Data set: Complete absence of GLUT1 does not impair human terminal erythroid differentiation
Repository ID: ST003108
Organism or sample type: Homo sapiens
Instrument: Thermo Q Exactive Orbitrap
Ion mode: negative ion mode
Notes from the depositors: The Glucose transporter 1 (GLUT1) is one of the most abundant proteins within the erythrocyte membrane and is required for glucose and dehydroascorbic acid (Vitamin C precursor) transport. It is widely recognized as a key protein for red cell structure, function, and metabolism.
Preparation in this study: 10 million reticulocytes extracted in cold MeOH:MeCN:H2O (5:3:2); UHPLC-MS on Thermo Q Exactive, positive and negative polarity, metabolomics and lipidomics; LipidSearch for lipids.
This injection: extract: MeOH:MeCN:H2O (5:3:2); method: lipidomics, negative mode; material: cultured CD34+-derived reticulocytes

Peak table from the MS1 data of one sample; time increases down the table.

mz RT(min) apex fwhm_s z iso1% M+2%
279.1966 1.84 2.1e4 2 - - -
775.3704 1.84 1.7e4 3 - - -
182.1178 1.84 1.1e4 6 - - -
437.2544 1.84 7.4e4 2 - - -
489.2496 1.84 6.4e4 6 1 33 -
350.1254 1.84 3.1e4 2 - - -
373.0451 1.84 1.8e4 10 - - -
551.3016 1.84 1.4e4 2 - - -
525.6652 1.84 1.4e4 4 - - -
394.2339 1.84 1.3e4 4 - - -
285.2708 1.84 1.1e4 5 - - -
497.3118 1.85 3.8e4 2 - - -
516.2732 1.85 2.0e4 9 - - -
208.0973 1.85 1.4e4 8 - - -
817.1563 1.85 1.2e4 14 - - -
316.8903 1.85 9.7e3 4 - - -
348.2754 1.86 1.8e4 9 - - -
428.8737 1.86 1.6e4 5 - - -
567.2601 1.86 1.5e4 2 - - -
237.9732 1.86 1.4e4 5 - - -
430.8704 1.86 1.3e4 4 - - -
431.2200 1.86 1.1e4 4 - - -
192.0659 1.86 9.6e3 4 - - -
377.2334 1.87 4.2e4 3 - - -
495.2156 1.87 2.0e4 6 - - -
1345.7242 1.87 1.7e4 3 - - -
218.9986 1.87 1.1e4 5 - - -
255.2188 1.87 1.1e4 15 - - -
359.0147 1.87 1.0e4 9 - - -
595.1211 1.87 1.0e4 10 - - -
245.1395 1.87 1.0e4 7 - - -
392.9652 1.87 9.0e3 5 - - -
382.1306 1.87 7.9e4 3 - - -
379.1562 1.87 7.6e4 3 1 26 -
350.2102 1.87 7.3e4 11 - - -
183.0104 1.87 5.3e4 3 - - -
179.7465 1.87 4.1e4 3 - - -
395.1298 1.87 1.7e4 2 - - -
355.2492 1.87 1.5e4 9 - - -
445.3034 1.87 1.3e4 3 - - -
241.1192 1.87 1.1e4 5 - - -
160.0969 1.87 1.1e4 4 - - -
234.9634 1.87 7.6e3 5 - - -
321.1742 1.88 5.2e4 3 1 30 -
267.1967 1.88 3.5e4 16 - - -
382.3077 1.88 2.1e4 4 - - -
474.1128 1.88 2.1e4 2 - - -
585.2864 1.88 1.9e4 3 - - -
242.1395 1.88 1.4e4 16 - - -
164.0707 1.88 1.2e4 28 - - -
214.1526 1.88 1.1e4 9 - - -
267.1355 1.88 1.1e4 3 - - -
199.8498 1.88 1.0e4 5 - - -
255.1602 1.88 1.0e4 6 - - -
271.9405 1.89 2.9e4 62 - - -
217.0388 1.89 6.8e4 94 - - -
567.3330 1.89 2.3e4 2 - - -
299.2229 1.89 1.2e4 5 - - -
199.1082 1.89 1.2e4 14 - - -
256.1997 1.89 1.0e4 4 - - -
192.1023 1.89 1.0e4 6 - - -
255.2468 1.89 7.9e3 7 - - -
501.1346 1.90 3.0e4 2 - - -
181.0862 1.90 1.1e4 13 - - -
1178.1772 1.90 1.0e4 8 - - -
235.1702 1.91 4.7e4 2 - - -
293.2126 1.91 3.1e4 7 - - -
291.1967 1.91 2.6e4 2 - - -
564.1299 1.91 1.4e4 2 - - -
467.3014 1.91 1.2e4 3 - - -
142.0862 1.91 1.1e4 6 - - -
295.2279 1.92 1.3e5 4 1 19 -
473.2011 1.92 3.1e4 3 - - -
277.1445 1.92 1.5e4 7 - - -
875.3884 1.92 1.3e4 2 - - -
537.3225 1.92 1.7e5 2 1 37 -
365.2332 1.92 1.7e4 2 - - -
253.1445 1.92 1.0e4 5 - - -
197.0198 1.92 9.7e3 4 - - -
280.2365 1.92 8.1e3 5 - - -
429.3008 1.93 2.1e4 2 - - -
835.4284 1.93 1.7e4 3 - - -
225.1129 1.93 9.2e3 4 - - -
245.1505 1.93 8.5e3 5 - - -
314.0778 1.94 6.2e4 3 - - -
257.2122 1.94 4.5e4 6 - - -
315.0751 1.94 4.3e4 3 - - -
298.0463 1.94 3.8e4 3 - - -
299.0439 1.94 2.9e4 3 - - -
209.1541 1.94 1.4e4 15 - - -
143.0814 1.94 1.1e4 5 - - -
195.1020 1.94 9.5e3 5 - - -
137.0345 1.94 9.4e3 4 - - -
184.1335 1.94 8.9e3 2 - - -
367.2128 1.94 2.8e4 2 - - -
735.3965 1.94 1.7e4 2 - - -
231.1429 1.94 1.3e4 23 - - -
323.1687 1.95 1.4e5 6 1 24 -
321.1743 1.95 4.0e4 3 1 31 -
132.0442 1.95 9.0e3 3 - - -
